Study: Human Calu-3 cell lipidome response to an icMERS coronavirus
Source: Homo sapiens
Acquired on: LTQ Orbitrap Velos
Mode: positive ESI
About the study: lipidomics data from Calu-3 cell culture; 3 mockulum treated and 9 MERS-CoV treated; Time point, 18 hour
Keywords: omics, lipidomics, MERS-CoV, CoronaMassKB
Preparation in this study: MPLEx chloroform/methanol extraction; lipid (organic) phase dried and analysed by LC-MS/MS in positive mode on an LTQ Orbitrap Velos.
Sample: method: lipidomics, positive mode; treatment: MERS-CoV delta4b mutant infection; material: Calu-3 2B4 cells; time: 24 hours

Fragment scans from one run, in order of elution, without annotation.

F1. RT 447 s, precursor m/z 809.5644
x=376.2645 y=15
x=434.3532 y=34
x=542.1500 y=17
x=603.4893 y=50
x=608.7031 y=27
x=625.6779 y=16
x=639.5768 y=15
x=700.3198 y=19
x=711.5328 y=18
x=712.7408 y=100
x=763.4650 y=15
x=777.9891 y=26
x=788.4459 y=28
x=791.3862 y=84

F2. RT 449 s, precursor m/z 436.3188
x=201.0042 y=8
x=263.0700 y=7
x=294.6994 y=7
x=376.2602 y=18
x=377.2619 y=100
x=378.2649 y=23

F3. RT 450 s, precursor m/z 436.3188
x=210.2203 y=9
x=323.1226 y=9
x=324.8986 y=8
x=337.2938 y=8
x=351.1086 y=11
x=363.0377 y=8
x=376.2556 y=24
x=377.2611 y=100
x=378.3141 y=28
x=380.7786 y=8
x=391.3529 y=29
x=405.3722 y=10
x=418.2972 y=46
x=419.4248 y=34

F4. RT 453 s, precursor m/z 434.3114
x=109.0451 y=2
x=211.2480 y=1
x=283.2478 y=1
x=323.0323 y=6
x=325.0922 y=3
x=334.7124 y=2
x=339.3164 y=1
x=341.2812 y=3
x=358.3529 y=2
x=376.3286 y=100
x=398.3877 y=1
x=402.3395 y=3
x=417.2374 y=3
x=425.9109 y=2

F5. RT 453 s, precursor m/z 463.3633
x=318.8832 y=2
x=376.2590 y=100
x=398.2675 y=3
x=449.3917 y=3

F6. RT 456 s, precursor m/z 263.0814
x=149.0595 y=2
x=165.0700 y=1
x=183.0798 y=2
x=217.1221 y=1
x=230.1175 y=1
x=231.1211 y=1
x=234.0757 y=1
x=245.1169 y=1
x=245.1534 y=3
x=245.2251 y=1
x=246.1857 y=1
x=263.0807 y=100

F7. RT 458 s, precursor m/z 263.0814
x=123.1181 y=5
x=137.0592 y=3
x=149.0343 y=7
x=151.1218 y=4
x=164.9909 y=4
x=177.1037 y=5
x=179.1267 y=4
x=189.1193 y=4
x=203.0899 y=9
x=205.0038 y=6
x=207.1399 y=5
x=217.0854 y=5
x=231.0681 y=6
x=245.1075 y=100

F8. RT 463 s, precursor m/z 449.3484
x=95.0568 y=2
x=113.0589 y=3
x=198.8232 y=2
x=232.7391 y=2
x=287.1187 y=2
x=337.0242 y=6
x=376.2587 y=100
x=393.0854 y=28
x=404.2892 y=5
x=449.3478 y=21

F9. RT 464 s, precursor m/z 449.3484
x=239.2317 y=1
x=309.1837 y=1
x=347.3357 y=1
x=376.3094 y=100
x=377.2192 y=3
x=389.2917 y=1
x=392.3756 y=1
x=393.1148 y=59
x=394.0532 y=1
x=404.3395 y=1
x=417.2266 y=1
x=431.4015 y=11
x=432.2878 y=4
x=433.1331 y=2

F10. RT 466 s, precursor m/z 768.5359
x=376.3552 y=58
x=393.2659 y=82
x=399.9078 y=20
x=465.4723 y=16
x=606.4911 y=29
x=670.7360 y=21
x=682.7422 y=15
x=708.3649 y=26
x=719.4255 y=19
x=724.3670 y=19
x=735.4030 y=21
x=750.7000 y=100
x=751.6068 y=60
x=768.5446 y=16

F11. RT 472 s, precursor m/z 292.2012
x=125.9674 y=3
x=166.0846 y=2
x=170.1848 y=5
x=184.1431 y=5
x=208.1838 y=3
x=209.0947 y=100
x=210.0758 y=39
x=218.2781 y=3
x=219.0454 y=9
x=232.2455 y=4
x=239.2175 y=3
x=257.1875 y=12
x=274.2588 y=44
x=275.1948 y=77

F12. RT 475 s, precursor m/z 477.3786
x=102.0874 y=100
x=250.2988 y=3
x=365.3385 y=1
x=376.3000 y=45
x=377.3391 y=18
x=378.3666 y=29
x=392.2894 y=1
x=402.3487 y=1
x=417.1868 y=1
x=419.4031 y=3
x=420.3240 y=5
x=421.3918 y=16
x=459.3633 y=7
x=460.3117 y=5

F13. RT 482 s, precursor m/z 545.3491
x=169.1019 y=17
x=170.0747 y=66
x=313.3564 y=16
x=376.3325 y=100
x=385.3331 y=14
x=389.1942 y=21
x=415.1276 y=15
x=425.2828 y=20
x=460.0830 y=16
x=485.5190 y=62
x=487.0047 y=15
x=527.3155 y=67
x=528.2949 y=32
x=536.4280 y=14

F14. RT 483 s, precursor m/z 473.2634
x=225.2248 y=14
x=283.0532 y=13
x=286.1104 y=12
x=341.2928 y=15
x=401.4171 y=13
x=413.4764 y=20
x=414.4440 y=15
x=415.2708 y=14
x=417.4295 y=23
x=429.3548 y=12
x=437.3917 y=11
x=445.3989 y=13
x=455.3645 y=100
x=456.3287 y=58

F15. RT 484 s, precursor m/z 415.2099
x=90.9892 y=4
x=97.0388 y=1
x=117.0182 y=2
x=118.9966 y=100
x=126.9010 y=7
x=132.9600 y=5
x=247.0928 y=3
x=259.0505 y=2
x=277.1104 y=7
x=279.1314 y=2
x=295.2017 y=22
x=299.2549 y=2
x=379.2282 y=1
x=397.3094 y=7

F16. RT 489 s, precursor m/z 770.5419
x=284.9781 y=41
x=346.2490 y=40
x=485.4040 y=40
x=509.5941 y=74
x=519.3414 y=42
x=531.4420 y=85
x=673.5343 y=43
x=689.5281 y=62
x=713.4511 y=35
x=726.7143 y=40
x=727.5483 y=39
x=729.0680 y=54
x=752.5146 y=86
x=753.5537 y=100

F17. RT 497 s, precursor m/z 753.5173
x=143.9164 y=5
x=160.1163 y=4
x=247.0397 y=5
x=346.7270 y=6
x=376.2590 y=55
x=377.2620 y=100
x=378.2651 y=51
x=391.2120 y=6
x=465.2270 y=6
x=597.3079 y=5
x=621.2422 y=6
x=690.9812 y=5
x=713.3659 y=5

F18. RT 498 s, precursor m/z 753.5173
x=376.2869 y=63
x=377.3000 y=100
x=378.2776 y=62

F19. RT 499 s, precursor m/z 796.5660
x=311.0988 y=32
x=410.4048 y=35
x=513.2653 y=35
x=515.0558 y=39
x=532.4418 y=53
x=534.2545 y=37
x=737.0880 y=95
x=741.9264 y=27
x=752.2095 y=58
x=753.1450 y=29
x=765.4224 y=29
x=778.7159 y=100
x=780.0029 y=45
x=787.3441 y=37

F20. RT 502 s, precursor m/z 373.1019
x=207.2244 y=8
x=283.3022 y=13
x=285.1148 y=10
x=309.2997 y=10
x=313.2405 y=15
x=315.1784 y=10
x=317.2833 y=9
x=327.0901 y=14
x=328.1783 y=19
x=335.2942 y=9
x=341.3989 y=10
x=355.3024 y=100
x=356.2802 y=64
x=357.1996 y=19

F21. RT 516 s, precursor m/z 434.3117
x=208.9094 y=8
x=225.2851 y=18
x=320.9742 y=9
x=323.0174 y=29
x=325.0171 y=9
x=376.2786 y=100
x=377.3571 y=9
x=378.2756 y=17
x=388.4291 y=7
x=389.4170 y=28
x=399.2707 y=13
x=416.3947 y=94
x=417.3992 y=23
x=425.7580 y=11

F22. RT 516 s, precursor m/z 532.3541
x=319.1084 y=3
x=375.1714 y=100
x=431.2336 y=80
x=487.2963 y=31
x=532.3541 y=5

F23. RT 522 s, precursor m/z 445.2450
x=295.1978 y=3
x=305.3470 y=3
x=307.2724 y=3
x=313.2094 y=5
x=333.1927 y=3
x=341.1155 y=8
x=361.0439 y=3
x=383.1102 y=4
x=385.2910 y=6
x=400.8357 y=5
x=410.3550 y=4
x=427.4700 y=24
x=428.4308 y=13
x=429.2112 y=100

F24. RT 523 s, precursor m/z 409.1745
x=123.1217 y=9
x=151.1025 y=9
x=243.2201 y=8
x=255.2022 y=11
x=309.2075 y=22
x=327.2455 y=31
x=336.2304 y=12
x=346.7461 y=9
x=349.2978 y=29
x=351.3185 y=13
x=353.3531 y=8
x=374.4079 y=13
x=391.2802 y=100
x=392.3568 y=100

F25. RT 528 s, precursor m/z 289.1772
x=106.1218 y=22
x=107.0844 y=16
x=149.0490 y=11
x=151.0902 y=8
x=175.2101 y=11
x=189.1422 y=9
x=219.1866 y=15
x=229.2169 y=10
x=231.1346 y=21
x=243.2323 y=22
x=247.2156 y=9
x=261.3109 y=23
x=271.2495 y=100
x=272.2474 y=21

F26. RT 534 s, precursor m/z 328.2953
x=148.9953 y=21
x=150.0715 y=17
x=175.0117 y=12
x=205.0700 y=44
x=206.1217 y=37
x=207.1609 y=19
x=251.0872 y=46
x=252.1357 y=12
x=253.0580 y=100
x=265.2651 y=9
x=283.2677 y=28
x=287.3377 y=12
x=310.2429 y=100
x=311.2176 y=82

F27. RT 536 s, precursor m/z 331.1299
x=83.0765 y=11
x=174.9883 y=58
x=175.9894 y=4
x=180.9115 y=4
x=227.0649 y=4
x=231.0323 y=30
x=253.0807 y=10
x=255.0323 y=9
x=257.2577 y=4
x=271.2824 y=16
x=275.0473 y=100
x=276.0741 y=5
x=285.2303 y=4
x=313.2345 y=29

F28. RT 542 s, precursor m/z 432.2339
x=98.9837 y=12
x=128.9528 y=2
x=152.9590 y=1
x=208.9530 y=3
x=210.9500 y=4
x=231.0773 y=1
x=244.9987 y=1
x=275.0676 y=1
x=331.1297 y=100
x=347.0831 y=1
x=376.1742 y=3
x=377.0916 y=1
x=387.1925 y=91

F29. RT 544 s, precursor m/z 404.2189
x=96.8844 y=5
x=112.1117 y=23
x=128.9533 y=7
x=193.9604 y=5
x=292.2021 y=28
x=302.1845 y=7
x=320.1623 y=8
x=320.1955 y=6
x=347.0673 y=9
x=376.2589 y=100

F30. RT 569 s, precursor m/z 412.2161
x=103.9458 y=1
x=126.8788 y=1
x=128.9541 y=1
x=164.9175 y=1
x=245.0860 y=2
x=327.1623 y=3
x=328.1597 y=18
x=329.1409 y=6
x=337.1469 y=3
x=338.1433 y=10
x=339.1476 y=2
x=360.6923 y=1
x=374.2458 y=1
x=412.2171 y=100

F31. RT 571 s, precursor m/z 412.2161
x=292.2730 y=27
x=296.2579 y=9
x=311.3857 y=10
x=313.2772 y=10
x=338.2434 y=11
x=349.2991 y=13
x=351.1663 y=31
x=352.2792 y=15
x=354.2207 y=16
x=368.0907 y=16
x=376.3297 y=14
x=393.4532 y=12
x=394.3608 y=79
x=395.2582 y=100

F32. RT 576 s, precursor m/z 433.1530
x=216.0898 y=11
x=279.1797 y=15
x=280.1332 y=30
x=321.0321 y=36
x=321.9435 y=24
x=322.9834 y=41
x=324.9441 y=10
x=376.3408 y=26
x=377.0952 y=40
x=378.1101 y=100
x=379.1726 y=16
x=389.3120 y=69
x=416.2556 y=36
x=417.2803 y=16

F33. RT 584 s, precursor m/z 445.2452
x=276.9411 y=4
x=311.2006 y=3
x=325.6849 y=2
x=331.2143 y=3
x=334.1631 y=3
x=353.2712 y=3
x=360.2921 y=6
x=385.0434 y=4
x=399.3464 y=3
x=401.2932 y=3
x=427.2930 y=26
x=428.3206 y=3
x=429.1684 y=100
x=436.9662 y=6

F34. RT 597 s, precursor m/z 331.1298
x=82.9742 y=11
x=101.0350 y=3
x=174.9329 y=63
x=180.9272 y=5
x=209.1457 y=3
x=226.9890 y=10
x=231.0120 y=38
x=232.1161 y=3
x=253.0038 y=4
x=255.0721 y=3
x=271.1646 y=6
x=275.0074 y=100
x=301.1916 y=4
x=313.2165 y=9

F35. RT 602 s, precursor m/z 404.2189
x=172.2034 y=22
x=307.3507 y=20
x=319.1897 y=33
x=320.2776 y=45
x=332.2932 y=38
x=340.3560 y=24
x=341.3101 y=51
x=345.1783 y=21
x=348.2749 y=21
x=360.0788 y=20
x=368.3223 y=19
x=376.4543 y=37
x=386.3627 y=100
x=387.3506 y=70

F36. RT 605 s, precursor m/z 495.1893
x=313.2254 y=2
x=369.2179 y=15
x=383.1376 y=2
x=435.3640 y=2
x=439.1610 y=100
x=440.1698 y=5
x=477.2990 y=3

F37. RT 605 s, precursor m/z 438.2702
x=128.9536 y=13
x=142.9478 y=6
x=162.1763 y=5
x=181.8817 y=4
x=210.1851 y=37
x=211.1881 y=33
x=227.2109 y=11
x=228.2147 y=7
x=268.2009 y=4
x=308.1958 y=40
x=309.1999 y=100
x=313.1192 y=30
x=375.2466 y=49
x=393.2584 y=39

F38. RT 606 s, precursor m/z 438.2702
x=210.1560 y=4
x=211.1070 y=3
x=228.2006 y=2
x=229.2129 y=3
x=318.3126 y=6
x=378.7726 y=2
x=380.4007 y=2
x=383.3061 y=2
x=392.3315 y=10
x=393.2798 y=100
x=394.3729 y=2
x=402.3387 y=2
x=420.2893 y=14
x=421.2467 y=77

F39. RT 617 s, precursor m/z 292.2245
x=156.0034 y=6
x=170.0579 y=9
x=180.0998 y=3
x=194.1143 y=3
x=208.1079 y=4
x=222.0785 y=3
x=235.1812 y=3
x=239.2711 y=6
x=247.2444 y=4
x=257.2433 y=17
x=274.1815 y=31
x=275.1919 y=86
x=276.1540 y=3
x=292.2264 y=100

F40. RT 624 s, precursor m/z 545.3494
x=147.1539 y=26
x=250.0246 y=43
x=251.2160 y=15
x=376.4578 y=15
x=425.3399 y=19
x=460.0338 y=17
x=483.2943 y=21
x=485.3365 y=46
x=486.1928 y=18
x=487.5901 y=28
x=501.3834 y=30
x=513.3483 y=15
x=527.4617 y=100
x=528.4950 y=34

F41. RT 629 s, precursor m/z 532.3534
x=112.9758 y=1
x=117.0312 y=1
x=125.0249 y=2
x=128.9528 y=2
x=186.9101 y=2
x=194.2477 y=1
x=226.0749 y=1
x=235.8238 y=1
x=236.0965 y=1
x=319.1108 y=3
x=375.1714 y=100
x=431.2333 y=86
x=487.2962 y=27
x=532.3555 y=5

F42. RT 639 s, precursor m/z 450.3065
x=318.3344 y=3
x=363.4036 y=2
x=365.3828 y=3
x=377.3448 y=4
x=390.2498 y=5
x=391.2799 y=7
x=392.4131 y=100
x=393.2216 y=15
x=394.1409 y=67
x=395.1455 y=5
x=405.3510 y=4
x=432.3140 y=23
x=433.3275 y=12
x=434.2091 y=5

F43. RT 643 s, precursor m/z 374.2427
x=254.0597 y=2
x=263.0332 y=5
x=274.1603 y=2
x=290.1573 y=4
x=291.1636 y=4
x=311.1646 y=3
x=319.0602 y=100
x=329.0830 y=13
x=336.3058 y=3
x=356.3639 y=3
x=357.2739 y=8

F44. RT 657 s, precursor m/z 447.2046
x=128.9534 y=5
x=147.1187 y=2
x=149.0231 y=6
x=149.0630 y=2
x=165.0308 y=24
x=241.0615 y=9
x=263.7433 y=2
x=297.1248 y=14
x=335.0804 y=3
x=353.1869 y=76
x=391.1422 y=39
x=393.8046 y=2
x=431.2530 y=2
x=447.2047 y=100

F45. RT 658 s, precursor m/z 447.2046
x=99.1174 y=8
x=141.0690 y=23
x=289.1572 y=58
x=307.2121 y=22
x=325.3015 y=6
x=347.1643 y=6
x=353.2055 y=57
x=354.2695 y=12
x=389.4398 y=9
x=391.1722 y=100
x=403.3488 y=12
x=429.4254 y=43
x=430.4119 y=18
x=431.2062 y=22

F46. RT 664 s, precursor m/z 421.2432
x=235.1915 y=1
x=319.1893 y=70
x=320.2466 y=1
x=337.2236 y=12
x=375.3608 y=6
x=376.2916 y=100
x=403.3777 y=4

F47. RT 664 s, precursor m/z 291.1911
x=109.1007 y=2
x=128.9535 y=4
x=149.0596 y=3
x=165.0916 y=2
x=190.1112 y=2
x=201.1268 y=2
x=203.1073 y=2
x=207.1364 y=8
x=235.1327 y=2
x=249.1845 y=15
x=259.1685 y=2
x=273.1836 y=3
x=274.2158 y=14
x=291.1940 y=100

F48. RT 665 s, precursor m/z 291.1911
x=151.0522 y=11
x=169.0897 y=27
x=175.1140 y=10
x=179.0154 y=34
x=190.1383 y=11
x=203.1751 y=9
x=207.1555 y=22
x=235.1047 y=95
x=249.1282 y=49
x=249.9832 y=11
x=259.2209 y=13
x=263.1535 y=13
x=273.1477 y=100
x=274.2119 y=24

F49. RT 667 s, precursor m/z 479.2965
x=185.0422 y=15
x=318.2431 y=54
x=365.2436 y=14
x=392.3964 y=39
x=405.4449 y=21
x=419.4259 y=39
x=420.3797 y=16
x=422.2478 y=12
x=434.5279 y=19
x=435.2425 y=14
x=436.3088 y=13
x=449.3125 y=12
x=461.3871 y=100
x=462.3393 y=78

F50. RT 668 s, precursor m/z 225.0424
x=105.0325 y=28
x=111.1134 y=12
x=123.1347 y=12
x=126.9982 y=11
x=141.0836 y=8
x=151.1407 y=17
x=161.1211 y=8
x=165.1878 y=10
x=179.2138 y=16
x=189.1675 y=14
x=207.1602 y=100
x=208.2059 y=7
x=209.0419 y=92
x=211.1011 y=10

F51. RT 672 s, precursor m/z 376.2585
x=292.1933 y=6
x=293.2275 y=10
x=302.2356 y=7
x=306.2233 y=5
x=318.2370 y=30
x=319.2016 y=27
x=320.0853 y=100
x=321.1441 y=8
x=358.2460 y=21
x=359.2607 y=7

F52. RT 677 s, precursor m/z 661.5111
x=474.4046 y=17
x=475.5082 y=2
x=522.4097 y=100
x=523.4193 y=1
x=549.3787 y=6
x=587.4556 y=5
x=614.6059 y=1
x=643.5271 y=67
x=644.6325 y=2

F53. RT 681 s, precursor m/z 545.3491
x=249.9479 y=48
x=311.3213 y=23
x=318.3392 y=17
x=347.2241 y=15
x=457.3355 y=14
x=464.5056 y=14
x=487.4251 y=29
x=500.9867 y=25
x=510.2839 y=23
x=513.0342 y=23
x=527.2699 y=44
x=528.3798 y=100
x=529.3052 y=16
x=537.7623 y=14

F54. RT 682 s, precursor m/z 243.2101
x=121.0810 y=20
x=130.9830 y=32
x=135.0242 y=14
x=145.0444 y=31
x=147.0392 y=30
x=149.1537 y=14
x=159.0645 y=57
x=161.1417 y=35
x=173.0731 y=100
x=175.0698 y=17
x=187.0955 y=75
x=201.1433 y=53
x=215.1356 y=39
x=225.1301 y=18

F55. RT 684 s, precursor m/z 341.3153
x=128.0607 y=17
x=182.0348 y=8
x=219.0716 y=100
x=248.2181 y=7
x=260.2465 y=6
x=269.3008 y=15
x=278.3323 y=31
x=285.2166 y=13
x=293.3188 y=23
x=294.3129 y=7
x=295.2594 y=7
x=297.2457 y=6
x=323.2657 y=61
x=324.3230 y=81

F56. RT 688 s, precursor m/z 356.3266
x=103.0979 y=11
x=234.1099 y=12
x=256.2817 y=13
x=257.3126 y=12
x=267.9269 y=18
x=282.2053 y=14
x=284.1683 y=19
x=296.1010 y=12
x=311.2825 y=22
x=318.3574 y=17
x=320.3208 y=15
x=321.2635 y=19
x=338.3516 y=100
x=339.2619 y=59

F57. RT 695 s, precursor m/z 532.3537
x=319.1085 y=5
x=375.1716 y=100
x=431.2337 y=88
x=487.2966 y=31
x=532.3548 y=6

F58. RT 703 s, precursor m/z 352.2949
x=203.1798 y=4
x=270.2009 y=11
x=278.2944 y=4
x=293.0686 y=4
x=294.2945 y=7
x=295.2013 y=5
x=306.3540 y=10
x=310.0028 y=8
x=316.3241 y=10
x=332.8354 y=5
x=334.3080 y=54
x=335.2952 y=83
x=336.2668 y=4
x=352.2912 y=100

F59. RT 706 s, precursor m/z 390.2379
x=223.1313 y=4
x=306.1640 y=100
x=307.1472 y=20
x=362.3041 y=7
x=372.3708 y=2
x=390.2430 y=48

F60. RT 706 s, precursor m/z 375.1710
x=263.0464 y=28
x=319.1088 y=100
x=375.1716 y=99

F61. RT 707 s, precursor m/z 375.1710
x=263.0437 y=3
x=319.1293 y=100
x=320.0985 y=6
x=357.2754 y=2

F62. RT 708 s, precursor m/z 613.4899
x=318.3356 y=29
x=355.2964 y=9
x=356.1835 y=15
x=357.1797 y=10
x=358.1274 y=24
x=501.3444 y=10
x=531.3281 y=100
x=532.3045 y=10
x=554.6679 y=9
x=568.5166 y=9
x=569.4037 y=9
x=595.3378 y=19
x=596.4114 y=18
x=605.3137 y=18

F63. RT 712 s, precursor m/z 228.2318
x=111.1472 y=7
x=127.1031 y=6
x=135.0948 y=7
x=143.1424 y=6
x=154.0687 y=10
x=173.1124 y=6
x=174.1368 y=11
x=175.2272 y=40
x=185.0612 y=6
x=187.1581 y=6
x=193.2188 y=67
x=210.2125 y=77
x=211.2255 y=100
x=214.1969 y=7

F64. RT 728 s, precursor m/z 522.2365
x=227.0998 y=4
x=337.2936 y=10
x=437.3080 y=5
x=449.1436 y=100
x=459.4312 y=4
x=461.8120 y=9
x=462.4318 y=6
x=463.2675 y=3
x=466.4043 y=13
x=478.3814 y=7
x=487.2035 y=5
x=504.3838 y=39
x=505.3810 y=51
x=513.5424 y=7

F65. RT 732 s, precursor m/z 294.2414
x=107.0853 y=6
x=135.0803 y=5
x=151.1115 y=11
x=152.1067 y=8
x=153.0909 y=6
x=161.1323 y=10
x=170.1173 y=34
x=231.2102 y=7
x=241.1948 y=7
x=249.2210 y=6
x=259.2055 y=13
x=276.2313 y=6
x=277.2158 y=86
x=294.2401 y=100

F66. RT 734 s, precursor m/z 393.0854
x=149.0325 y=1
x=291.1717 y=3
x=294.1638 y=2
x=307.2129 y=3
x=308.1649 y=9
x=309.1970 y=10
x=319.2451 y=2
x=335.2873 y=2
x=336.9891 y=34
x=337.9357 y=1
x=347.2234 y=1
x=374.2784 y=23
x=375.2505 y=100
x=376.2680 y=67

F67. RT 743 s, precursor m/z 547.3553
x=249.9157 y=14
x=361.3668 y=17
x=362.4239 y=35
x=367.0586 y=9
x=449.3656 y=9
x=462.1628 y=12
x=463.1892 y=16
x=471.3418 y=14
x=487.4273 y=100
x=491.2698 y=11
x=502.4539 y=17
x=503.4245 y=13
x=529.4310 y=39
x=530.3458 y=24

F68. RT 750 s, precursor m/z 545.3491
x=235.1821 y=32
x=318.3075 y=30
x=320.2399 y=32
x=371.2543 y=31
x=464.1826 y=53
x=487.3759 y=100
x=491.4854 y=40
x=499.5578 y=25
x=505.0000 y=26
x=510.2280 y=41
x=518.3350 y=27
x=527.4108 y=30
x=528.4026 y=53
x=535.9964 y=34

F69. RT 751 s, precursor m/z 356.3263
x=149.0387 y=8
x=233.2037 y=12
x=234.1412 y=14
x=235.2032 y=8
x=238.2945 y=8
x=256.2724 y=13
x=300.2138 y=24
x=311.2999 y=12
x=318.2621 y=100
x=319.3574 y=13
x=320.3527 y=15
x=338.3921 y=73
x=339.3026 y=43
x=340.1681 y=10

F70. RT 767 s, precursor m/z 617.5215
x=320.3606 y=100
x=389.3576 y=6
x=393.3583 y=7
x=491.4356 y=7
x=506.4264 y=6
x=532.3058 y=10
x=554.4797 y=7
x=556.4910 y=7
x=574.1942 y=8
x=582.2805 y=13
x=599.6255 y=22
x=600.5000 y=94
x=601.3598 y=10
x=609.3478 y=17

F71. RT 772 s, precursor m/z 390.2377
x=223.0605 y=4
x=306.1628 y=100
x=307.1313 y=18
x=362.2183 y=5
x=372.2663 y=1

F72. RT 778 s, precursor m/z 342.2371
x=212.2364 y=11
x=222.1485 y=7
x=270.2068 y=8
x=273.1890 y=7
x=283.2961 y=20
x=296.1652 y=10
x=297.1775 y=57
x=306.2984 y=36
x=307.3579 y=14
x=314.2211 y=15
x=318.3171 y=9
x=324.2648 y=83
x=325.3074 y=35
x=340.2838 y=100

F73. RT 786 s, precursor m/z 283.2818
x=142.8694 y=3
x=150.1350 y=4
x=151.1093 y=3
x=171.1698 y=4
x=178.2084 y=4
x=199.2281 y=3
x=213.2500 y=5
x=227.1401 y=4
x=247.2200 y=8
x=248.1950 y=52
x=256.2151 y=5
x=265.2175 y=28
x=266.2490 y=100
x=267.1948 y=8

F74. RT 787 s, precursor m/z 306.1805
x=147.0654 y=1
x=184.1192 y=1
x=201.1632 y=1
x=222.1181 y=3
x=223.0757 y=9
x=229.1897 y=1
x=232.0963 y=2
x=246.0509 y=1
x=249.2042 y=1
x=250.1801 y=2
x=271.1711 y=4
x=288.2019 y=7
x=289.2075 y=11
x=306.1844 y=100

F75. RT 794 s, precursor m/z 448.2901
x=141.0768 y=6
x=142.0738 y=7
x=290.1863 y=7
x=308.2621 y=3
x=362.3341 y=4
x=385.3604 y=13
x=390.2403 y=100
x=393.1329 y=10
x=403.4523 y=13
x=404.2815 y=27
x=430.3404 y=16
x=431.3102 y=17
x=432.2583 y=5
x=440.0821 y=7

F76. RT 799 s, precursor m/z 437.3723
x=308.3828 y=1
x=384.4102 y=10
x=385.4554 y=4
x=392.2986 y=81
x=393.3836 y=1
x=402.3933 y=51
x=403.3416 y=3
x=419.4239 y=100
x=420.4142 y=70
x=421.1999 y=2

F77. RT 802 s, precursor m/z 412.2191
x=257.0891 y=3
x=298.0809 y=2
x=313.1516 y=22
x=328.1629 y=2
x=355.1494 y=100
x=356.1573 y=81
x=369.2158 y=5
x=412.2195 y=73

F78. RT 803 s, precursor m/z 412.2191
x=313.2265 y=6
x=349.3038 y=2
x=352.2870 y=1
x=354.2411 y=1
x=355.1662 y=39
x=356.1908 y=100
x=357.1463 y=12
x=367.2805 y=1
x=369.2404 y=15
x=370.2684 y=2
x=377.3905 y=1
x=394.4025 y=6
x=395.3393 y=6

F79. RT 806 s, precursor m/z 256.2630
x=81.1142 y=7
x=121.0241 y=6
x=123.0670 y=10
x=161.9675 y=6
x=163.1919 y=7
x=195.0692 y=7
x=197.0324 y=8
x=199.1922 y=7
x=200.2310 y=6
x=201.1340 y=20
x=212.2270 y=9
x=213.1749 y=9
x=213.9617 y=6
x=239.1749 y=100

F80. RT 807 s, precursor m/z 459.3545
x=326.2037 y=7
x=328.3639 y=10
x=348.2775 y=11
x=374.9691 y=18
x=395.4591 y=11
x=399.1817 y=9
x=401.2943 y=10
x=403.2295 y=100
x=416.4128 y=8
x=441.3417 y=39
x=442.2798 y=41
x=443.4335 y=8
x=450.3102 y=32
x=450.9422 y=8

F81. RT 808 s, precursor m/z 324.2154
x=176.1046 y=15
x=194.1090 y=10
x=205.1197 y=37
x=219.0370 y=12
x=222.9895 y=12
x=246.9839 y=22
x=263.3053 y=13
x=265.1881 y=16
x=279.0201 y=71
x=289.2483 y=16
x=293.3496 y=14
x=297.2357 y=14
x=306.2481 y=68
x=307.2051 y=100

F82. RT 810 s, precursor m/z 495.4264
x=183.9801 y=2
x=363.2957 y=1
x=379.3499 y=2
x=393.3260 y=2
x=413.1273 y=2
x=423.0846 y=2
x=424.3358 y=2
x=435.3659 y=3
x=437.3152 y=100
x=439.1608 y=11
x=449.7260 y=2
x=459.3980 y=2
x=477.3578 y=13
x=478.3206 y=4

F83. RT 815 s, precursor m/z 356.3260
x=99.1352 y=47
x=103.8719 y=45
x=141.8530 y=58
x=149.0605 y=85
x=233.1193 y=57
x=281.8312 y=57
x=286.0097 y=87
x=287.0060 y=60
x=318.2404 y=100
x=320.2530 y=94
x=321.7075 y=55
x=325.8456 y=56
x=338.3023 y=64

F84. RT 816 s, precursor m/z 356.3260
x=161.1420 y=19
x=172.0048 y=15
x=230.1667 y=18
x=234.2327 y=45
x=237.0544 y=17
x=268.0540 y=21
x=268.9720 y=20
x=300.2401 y=37
x=310.0971 y=32
x=311.3262 y=21
x=313.0701 y=28
x=315.1060 y=30
x=318.3588 y=100
x=320.2715 y=96

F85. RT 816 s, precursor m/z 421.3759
x=91.8622 y=1
x=121.1476 y=1
x=146.9816 y=10
x=170.0427 y=1
x=170.9756 y=1
x=177.8728 y=1
x=203.0445 y=2
x=221.0540 y=4
x=255.0403 y=1
x=321.1428 y=24
x=322.1464 y=3
x=329.0800 y=1
x=376.2588 y=100
x=382.2288 y=2

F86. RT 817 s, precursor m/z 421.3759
x=222.1312 y=9
x=319.2523 y=1
x=321.1714 y=4
x=336.1692 y=2
x=340.2295 y=2
x=361.3355 y=2
x=362.2810 y=1
x=363.3088 y=1
x=364.4436 y=1
x=365.3098 y=2
x=376.2359 y=100
x=377.2852 y=5
x=403.2448 y=17
x=404.2896 y=4

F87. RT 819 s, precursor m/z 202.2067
x=81.1142 y=33
x=119.0624 y=18
x=127.0623 y=21
x=133.0827 y=58
x=143.0377 y=40
x=147.1137 y=46
x=159.9823 y=43
x=161.0279 y=25
x=166.1319 y=27
x=167.1676 y=19
x=174.1494 y=27
x=175.0967 y=52
x=184.1845 y=100
x=185.0522 y=28

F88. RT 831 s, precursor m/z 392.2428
x=207.1112 y=1
x=224.1109 y=1
x=290.1831 y=2
x=306.1809 y=15
x=307.1843 y=54
x=308.1866 y=90
x=309.1721 y=3
x=364.2482 y=2
x=374.2422 y=6
x=392.2443 y=100

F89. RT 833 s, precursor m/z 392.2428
x=289.0968 y=3
x=290.1733 y=10
x=306.1506 y=3
x=307.1948 y=12
x=308.1814 y=40
x=309.1721 y=4
x=364.2549 y=2
x=374.2809 y=100
x=375.1353 y=2

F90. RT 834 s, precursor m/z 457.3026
x=128.8564 y=4
x=252.1466 y=5
x=295.0002 y=8
x=325.2924 y=5
x=375.3711 y=5
x=394.3351 y=9
x=397.2712 y=8
x=399.1823 y=100
x=399.8924 y=8
x=421.4854 y=7
x=439.2167 y=22
x=440.2758 y=23
x=441.4226 y=8
x=447.7368 y=5

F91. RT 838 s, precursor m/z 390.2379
x=223.0861 y=4
x=306.2207 y=100
x=307.1826 y=17
x=362.3098 y=4
x=372.3878 y=1
